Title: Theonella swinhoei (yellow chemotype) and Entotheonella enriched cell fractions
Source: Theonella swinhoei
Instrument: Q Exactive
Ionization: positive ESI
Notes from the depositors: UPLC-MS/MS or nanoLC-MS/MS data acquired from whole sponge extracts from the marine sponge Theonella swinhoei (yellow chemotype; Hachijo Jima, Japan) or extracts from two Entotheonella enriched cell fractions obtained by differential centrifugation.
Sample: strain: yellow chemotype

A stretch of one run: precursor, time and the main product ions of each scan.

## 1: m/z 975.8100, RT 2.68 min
158.962 ... 168; 226.949 ... 999; 227.952 ... 37; 294.935 ... 45; 362.922 ... 196; 430.910 ... 106; 498.898 ... 21

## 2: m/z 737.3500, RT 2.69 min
158.963 ... 398; 226.949 ... 999; 227.952 ... 31; 294.937 ... 37; 362.923 ... 143; 430.910 ... 47

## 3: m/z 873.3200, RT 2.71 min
158.963 ... 318; 226.949 ... 999; 227.953 ... 51; 294.936 ... 71; 362.923 ... 352; 430.909 ... 181; 498.896 ... 40

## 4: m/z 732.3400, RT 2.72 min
122.923 ... 22; 158.963 ... 487; 216.921 ... 264; 218.917 ... 95; 226.949 ... 999; 227.953 ... 28; 288.918 ... 27; 294.936 ... 39; 352.894 ... 133; 354.891 ... 58; 362.923 ... 78; 420.880 ... 64; 422.880 ... 27; 430.909 ... 24

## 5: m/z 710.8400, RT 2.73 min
98.918 ... 46; 106.950 ... 169; 158.963 ... 443; 174.936 ... 121; 216.921 ... 113; 218.918 ... 31; 226.949 ... 999; 232.894 ... 53; 234.891 ... 55; 242.923 ... 310; 324.959 ... 31; 362.921 ... 42

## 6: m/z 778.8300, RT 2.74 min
158.963 ... 463; 174.937 ... 77; 206.893 ... 78; 216.921 ... 774; 218.918 ... 236; 226.949 ... 999; 232.894 ... 286; 234.892 ... 181; 242.923 ... 281; 243.941 ... 108; 264.850 ... 47; 266.847 ... 46; 342.865 ... 75; 352.894 ... 95; 390.795 ... 61; 400.824 ... 116; 402.820 ... 78; 410.853 ... 115

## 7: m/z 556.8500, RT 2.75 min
80.948 ... 999; 82.945 ... 214; 90.976 ... 741; 92.037 ... 226; 96.921 ... 95; 98.919 ... 57; 106.949 ... 52; 158.962 ... 618; 192.866 ... 45; 196.864 ... 43; 198.859 ... 47; 216.920 ... 66; 218.987 ... 44; 226.949 ... 188; 359.277 ... 45; 457.333 ... 43; 466.826 ... 47; 549.960 ... 45

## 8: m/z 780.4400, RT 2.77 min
254.821 ... 677; 256.818 ... 999; 258.815 ... 544; 260.812 ... 104; 312.779 ... 167; 314.776 ... 315; 316.773 ... 179; 318.768 ... 66; 370.737 ... 175; 372.734 ... 409; 374.731 ... 410; 376.728 ... 155; 428.695 ... 70; 430.692 ... 265; 432.689 ... 298; 434.687 ... 172; 436.683 ... 56; 488.651 ... 84

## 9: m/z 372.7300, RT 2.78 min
111.043 ... 634; 129.054 ... 999; 130.057 ... 52; 138.905 ... 434; 140.902 ... 276; 143.069 ... 21; 147.064 ... 603; 148.068 ... 33; 196.863 ... 379; 198.860 ... 481; 200.857 ... 42; 256.817 ... 40; 285.007 ... 51; 355.067 ... 35; 371.201 ... 138

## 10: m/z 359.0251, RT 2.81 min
64.045 ... 57; 73.047 ... 140; 91.057 ... 999; 92.874 ... 54; 227.000 ... 59; 239.105 ... 59; 311.177 ... 59; 313.194 ... 93; 342.995 ... 98; 343.993 ... 68; 348.335 ... 60; 357.184 ... 129; 359.026 ... 239

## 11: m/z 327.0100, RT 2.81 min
91.057 ... 40; 98.984 ... 999; 174.991 ... 160; 176.988 ... 22; 268.975 ... 64; 270.991 ... 28; 285.007 ... 49

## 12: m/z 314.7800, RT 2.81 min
91.057 ... 260; 138.905 ... 298; 140.902 ... 216; 196.863 ... 111; 198.860 ... 144; 214.255 ... 56; 225.041 ... 999; 226.041 ... 136; 227.019 ... 207; 227.039 ... 87; 255.154 ... 73; 299.057 ... 86; 313.159 ... 892

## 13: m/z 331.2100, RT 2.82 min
96.921 ... 71; 98.984 ... 999; 174.990 ... 86; 176.987 ... 31; 329.154 ... 57; 329.190 ... 307; 331.206 ... 529

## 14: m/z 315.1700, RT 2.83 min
91.057 ... 86; 109.101 ... 60; 113.128 ... 55; 138.905 ... 135; 140.902 ... 263; 174.968 ... 53; 196.863 ... 130; 198.860 ... 234; 225.040 ... 999; 226.040 ... 208; 227.019 ... 88; 227.039 ... 244; 283.874 ... 64; 299.059 ... 123; 313.158 ... 657

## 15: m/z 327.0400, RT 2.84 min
91.057 ... 54; 98.984 ... 999; 174.991 ... 122; 268.975 ... 64; 270.993 ... 21; 285.007 ... 56; 289.003 ... 21; 327.035 ... 25

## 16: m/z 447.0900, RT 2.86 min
147.125 ... 47; 149.022 ... 68; 291.929 ... 51; 291.968 ... 54; 345.978 ... 108; 357.098 ... 487; 359.027 ... 90; 389.087 ... 125; 447.092 ... 999

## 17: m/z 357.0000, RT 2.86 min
135.014 ... 240; 179.003 ... 999; 180.006 ... 61; 285.006 ... 21

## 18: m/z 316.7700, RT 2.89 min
91.034 ... 28; 138.905 ... 116; 140.902 ... 226; 164.929 ... 62; 168.068 ... 38; 196.864 ... 41; 198.861 ... 227; 200.857 ... 45; 260.212 ... 30; 261.044 ... 123; 283.025 ... 999; 289.058 ... 37; 299.060 ... 39; 315.076 ... 347; 315.138 ... 34; 315.174 ... 871

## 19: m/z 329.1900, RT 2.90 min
96.922 ... 53; 98.984 ... 999; 174.991 ... 100; 176.988 ... 43; 268.976 ... 33; 285.005 ... 29; 327.174 ... 38; 329.190 ... 242

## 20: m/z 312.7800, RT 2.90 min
91.057 ... 175; 101.059 ... 58; 138.905 ... 613; 140.902 ... 184; 149.023 ... 50; 158.116 ... 47; 179.002 ... 95; 183.106 ... 42; 196.863 ... 545; 198.860 ... 310; 225.041 ... 999; 226.041 ... 177; 227.019 ... 166; 227.039 ... 56; 239.092 ... 180; 299.060 ... 80

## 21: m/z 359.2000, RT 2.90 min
135.015 ... 56; 179.003 ... 257; 287.006 ... 49; 313.195 ... 60; 342.994 ... 70; 344.974 ... 71; 357.184 ... 322; 359.200 ... 999

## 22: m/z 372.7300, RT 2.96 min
111.043 ... 677; 112.047 ... 93; 129.054 ... 999; 130.057 ... 86; 138.905 ... 199; 140.902 ... 90; 147.064 ... 722; 148.067 ... 36; 196.864 ... 135; 197.074 ... 26; 198.861 ... 162; 200.857 ... 41; 267.043 ... 93; 285.007 ... 38; 311.032 ... 95; 355.020 ... 24; 355.064 ... 32; 371.201 ... 100

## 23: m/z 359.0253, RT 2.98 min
73.047 ... 70; 80.948 ... 369; 91.057 ... 999; 132.064 ... 83; 140.093 ... 71; 160.059 ... 124; 175.934 ... 66; 182.060 ... 121; 213.024 ... 70; 313.196 ... 139; 342.996 ... 72; 357.184 ... 142; 359.025 ... 280

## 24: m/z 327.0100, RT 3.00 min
73.047 ... 25; 80.948 ... 52; 91.057 ... 158; 98.984 ... 999; 116.994 ... 27; 174.990 ... 40; 268.976 ... 36

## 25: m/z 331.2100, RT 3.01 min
96.921 ... 27; 98.984 ... 999; 174.991 ... 78; 176.987 ... 81; 329.152 ... 72; 329.190 ... 271; 331.205 ... 481

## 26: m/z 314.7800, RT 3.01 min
91.057 ... 99; 117.069 ... 60; 138.905 ... 305; 138.914 ... 43; 140.902 ... 185; 196.863 ... 189; 198.860 ... 209; 225.041 ... 999; 226.042 ... 71; 227.019 ... 64; 299.059 ... 86; 313.159 ... 687

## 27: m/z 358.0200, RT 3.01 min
132.064 ... 191; 160.059 ... 238; 160.078 ... 178; 182.061 ... 268; 190.109 ... 199; 248.012 ... 161; 270.038 ... 999; 312.011 ... 182; 313.195 ... 226; 342.993 ... 773; 343.804 ... 147; 358.017 ... 871

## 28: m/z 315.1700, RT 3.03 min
91.057 ... 35; 117.069 ... 17; 138.905 ... 41; 140.902 ... 34; 149.851 ... 21; 192.163 ... 19; 196.864 ... 19; 198.860 ... 48; 225.041 ... 293; 226.041 ... 98; 227.020 ... 29; 227.040 ... 31; 235.024 ... 20; 259.151 ... 19; 299.058 ... 33; 304.013 ... 23; 313.159 ... 237; 315.175 ... 999

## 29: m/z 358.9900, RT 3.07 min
169.917 ... 109; 207.769 ... 114; 306.249 ... 121; 313.195 ... 210; 344.973 ... 422; 357.184 ... 999

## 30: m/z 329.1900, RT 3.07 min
98.984 ... 999; 174.990 ... 119; 176.988 ... 46; 268.977 ... 23; 285.006 ... 23; 327.174 ... 36; 329.190 ... 195

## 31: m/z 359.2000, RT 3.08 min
263.046 ... 46; 289.026 ... 51; 315.003 ... 45; 342.992 ... 57; 344.971 ... 77; 357.185 ... 194; 359.199 ... 999

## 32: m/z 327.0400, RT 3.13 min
91.057 ... 33; 98.984 ... 999; 174.990 ... 129; 176.987 ... 25; 268.975 ... 43; 285.007 ... 24

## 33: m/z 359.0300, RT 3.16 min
132.913 ... 86; 138.849 ... 98; 147.901 ... 97; 150.133 ... 84; 313.195 ... 128; 344.973 ... 138; 345.191 ... 109; 357.184 ... 999

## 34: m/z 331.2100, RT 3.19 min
98.984 ... 999; 174.990 ... 63; 176.988 ... 23; 329.153 ... 70; 329.190 ... 207; 331.206 ... 520

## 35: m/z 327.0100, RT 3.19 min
91.057 ... 34; 98.984 ... 999; 116.994 ... 24; 174.991 ... 145; 176.987 ... 25; 268.976 ... 44; 285.006 ... 43

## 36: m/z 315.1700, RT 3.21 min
91.057 ... 28; 117.069 ... 26; 122.083 ... 18; 138.905 ... 18; 198.859 ... 27; 225.041 ... 213; 226.041 ... 26; 227.020 ... 23; 299.058 ... 24; 313.126 ... 24; 313.160 ... 207; 315.174 ... 999

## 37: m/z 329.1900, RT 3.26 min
98.984 ... 999; 174.990 ... 87; 176.987 ... 39; 268.975 ... 22; 327.175 ... 26; 329.190 ... 236

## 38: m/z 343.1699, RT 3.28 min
73.047 ... 215; 80.948 ... 555; 82.945 ... 222; 91.057 ... 999; 98.984 ... 64; 107.966 ... 81; 164.929 ... 48; 285.006 ... 85; 297.164 ... 191; 343.170 ... 573

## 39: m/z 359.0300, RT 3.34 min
167.007 ... 101; 313.195 ... 220; 357.185 ... 999

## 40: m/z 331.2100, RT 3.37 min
98.984 ... 999; 174.991 ... 81; 329.153 ... 75; 329.190 ... 236; 331.206 ... 545

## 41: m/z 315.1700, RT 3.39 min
138.905 ... 17; 140.902 ... 30; 150.096 ... 14; 164.928 ... 20; 196.203 ... 14; 196.864 ... 26; 225.041 ... 107; 226.041 ... 33; 227.038 ... 19; 273.231 ... 16; 277.783 ... 17; 288.256 ... 15; 313.159 ... 203; 315.174 ... 999

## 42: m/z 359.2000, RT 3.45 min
107.967 ... 40; 202.875 ... 37; 313.195 ... 55; 357.185 ... 318; 359.200 ... 999

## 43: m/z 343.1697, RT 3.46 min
73.047 ... 211; 80.948 ... 534; 82.945 ... 217; 91.057 ... 999; 98.984 ... 83; 99.101 ... 41; 107.966 ... 54; 108.142 ... 48; 285.007 ... 104; 297.164 ... 69; 298.241 ... 48; 343.168 ... 401

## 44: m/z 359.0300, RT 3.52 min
311.181 ... 189; 313.195 ... 249; 327.681 ... 193; 344.974 ... 219; 357.185 ... 999

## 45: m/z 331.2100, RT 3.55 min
98.984 ... 999; 174.990 ... 62; 176.987 ... 70; 329.153 ... 78; 329.190 ... 299; 331.206 ... 498

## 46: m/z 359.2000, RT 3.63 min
197.970 ... 38; 313.195 ... 60; 357.185 ... 327; 359.200 ... 999

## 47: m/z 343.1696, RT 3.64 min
73.047 ... 315; 80.948 ... 838; 82.945 ... 382; 91.006 ... 49; 91.057 ... 999; 93.055 ... 66; 97.021 ... 54; 98.984 ... 96; 107.966 ... 90; 174.990 ... 52; 228.785 ... 50; 231.000 ... 47; 285.008 ... 248; 287.007 ... 58; 297.164 ... 80; 343.169 ... 336

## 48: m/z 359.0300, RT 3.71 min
206.992 ... 93; 285.008 ... 128; 313.197 ... 143; 357.184 ... 801; 359.026 ... 999

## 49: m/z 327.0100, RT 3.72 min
91.057 ... 38; 98.984 ... 999; 174.991 ... 156; 176.987 ... 22; 268.976 ... 40; 285.006 ... 31

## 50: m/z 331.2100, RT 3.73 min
98.984 ... 999; 174.990 ... 58; 176.987 ... 57; 329.153 ... 85; 329.190 ... 240; 331.206 ... 575

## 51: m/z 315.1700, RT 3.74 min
91.057 ... 33; 134.025 ... 17; 138.905 ... 33; 140.902 ... 72; 164.929 ... 20; 196.864 ... 16; 198.860 ... 31; 225.040 ... 233; 226.041 ... 74; 227.041 ... 23; 255.154 ... 20; 268.226 ... 22; 299.055 ... 22; 313.159 ... 208; 315.174 ... 999

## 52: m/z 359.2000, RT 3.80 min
218.860 ... 36; 303.020 ... 49; 313.195 ... 58; 342.994 ... 56; 357.185 ... 181; 359.200 ... 999

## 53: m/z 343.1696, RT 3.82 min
55.985 ... 26; 73.047 ... 178; 80.948 ... 290; 82.945 ... 126; 91.057 ... 999; 98.984 ... 56; 121.081 ... 28; 225.041 ... 55; 262.790 ... 27; 285.007 ... 161; 286.007 ... 39; 303.017 ... 40; 343.169 ... 297

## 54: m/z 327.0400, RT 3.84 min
91.057 ... 38; 98.984 ... 999; 116.994 ... 22; 174.990 ... 142; 176.988 ... 26; 268.975 ... 49; 285.007 ... 48; 299.059 ... 20

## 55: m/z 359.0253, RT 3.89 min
71.086 ... 52; 73.047 ... 131; 80.948 ... 254; 82.945 ... 62; 84.926 ... 72; 91.057 ... 999; 106.130 ... 62; 311.179 ... 83; 313.194 ... 139; 342.994 ... 63; 344.974 ... 96; 357.186 ... 137; 359.024 ... 260

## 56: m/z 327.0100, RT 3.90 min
73.047 ... 32; 80.948 ... 27; 91.057 ... 145; 98.984 ... 999; 116.994 ... 40; 174.991 ... 25; 268.976 ... 29; 285.006 ... 40

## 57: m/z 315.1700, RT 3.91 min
91.058 ... 26; 92.038 ... 22; 103.032 ... 17; 125.071 ... 16; 148.911 ... 19; 225.041 ... 283; 226.041 ... 37; 227.017 ... 21; 227.039 ... 41; 241.091 ... 23; 299.059 ... 27; 313.160 ... 184; 315.175 ... 999

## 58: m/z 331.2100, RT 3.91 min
98.984 ... 999; 174.990 ... 54; 176.988 ... 75; 329.153 ... 73; 329.190 ... 214; 331.206 ... 452

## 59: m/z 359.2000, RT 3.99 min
166.822 ... 35; 344.977 ... 55; 357.184 ... 239; 359.201 ... 999

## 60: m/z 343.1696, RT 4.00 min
73.047 ... 187; 80.948 ... 146; 86.016 ... 28; 91.057 ... 999; 92.045 ... 37; 98.984 ... 60; 129.012 ... 32; 225.040 ... 50; 268.975 ... 52; 285.007 ... 138; 286.006 ... 71; 343.169 ... 263

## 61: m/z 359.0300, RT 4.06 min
310.207 ... 121; 357.185 ... 596; 359.025 ... 999

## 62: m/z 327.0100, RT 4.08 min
59.049 ... 22; 91.057 ... 103; 98.984 ... 999; 116.994 ... 35; 174.991 ... 32; 268.976 ... 22

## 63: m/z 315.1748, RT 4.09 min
57.070 ... 35; 75.928 ... 41; 80.948 ... 203; 89.932 ... 37; 91.057 ... 224; 92.044 ... 58; 98.892 ... 44; 180.126 ... 40; 225.040 ... 392; 226.043 ... 45; 227.040 ... 55; 243.067 ... 58; 313.160 ... 242; 315.174 ... 999

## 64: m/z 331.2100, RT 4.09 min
98.984 ... 999; 174.990 ... 61; 176.987 ... 59; 329.153 ... 63; 329.189 ... 229; 331.206 ... 419

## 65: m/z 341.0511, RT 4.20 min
53.021 ... 22; 73.047 ... 191; 91.057 ... 999; 101.059 ... 34; 120.894 ... 29; 185.001 ... 32; 225.041 ... 191; 268.975 ... 52; 285.007 ... 161

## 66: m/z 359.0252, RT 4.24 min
57.071 ... 50; 73.047 ... 111; 91.057 ... 999; 102.041 ... 59; 107.080 ... 66; 128.973 ... 59; 285.007 ... 88; 334.754 ... 70; 342.993 ... 213; 344.976 ... 90; 359.026 ... 259

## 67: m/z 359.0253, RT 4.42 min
73.047 ... 253; 91.057 ... 999; 249.099 ... 57; 268.253 ... 66; 285.006 ... 75; 342.994 ... 77; 344.973 ... 115; 359.024 ... 208

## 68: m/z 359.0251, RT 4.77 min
73.047 ... 104; 91.057 ... 999; 126.046 ... 45; 177.914 ... 69; 249.220 ... 47; 285.888 ... 52; 359.025 ... 266

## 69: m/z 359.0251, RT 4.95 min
73.047 ... 232; 88.925 ... 57; 91.057 ... 999; 96.945 ... 54; 285.007 ... 76; 359.025 ... 240

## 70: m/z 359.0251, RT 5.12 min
62.073 ... 59; 73.047 ... 147; 91.057 ... 999; 92.043 ... 92; 342.995 ... 86; 344.976 ... 86; 359.025 ... 255

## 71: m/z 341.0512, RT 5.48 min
73.047 ... 223; 91.057 ... 999; 101.059 ... 29; 152.919 ... 25; 268.975 ... 92; 285.007 ... 196

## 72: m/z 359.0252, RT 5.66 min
73.047 ... 112; 91.057 ... 999; 187.962 ... 63; 343.997 ... 59; 357.187 ... 65; 359.025 ... 321

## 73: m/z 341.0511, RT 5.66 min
73.047 ... 198; 91.057 ... 999; 92.057 ... 38; 101.059 ... 25; 126.883 ... 22; 268.974 ... 23; 285.009 ... 165; 303.016 ... 24

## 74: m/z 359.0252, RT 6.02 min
73.047 ... 101; 91.057 ... 999; 252.809 ... 53; 280.975 ... 54; 344.972 ... 92; 359.024 ... 393
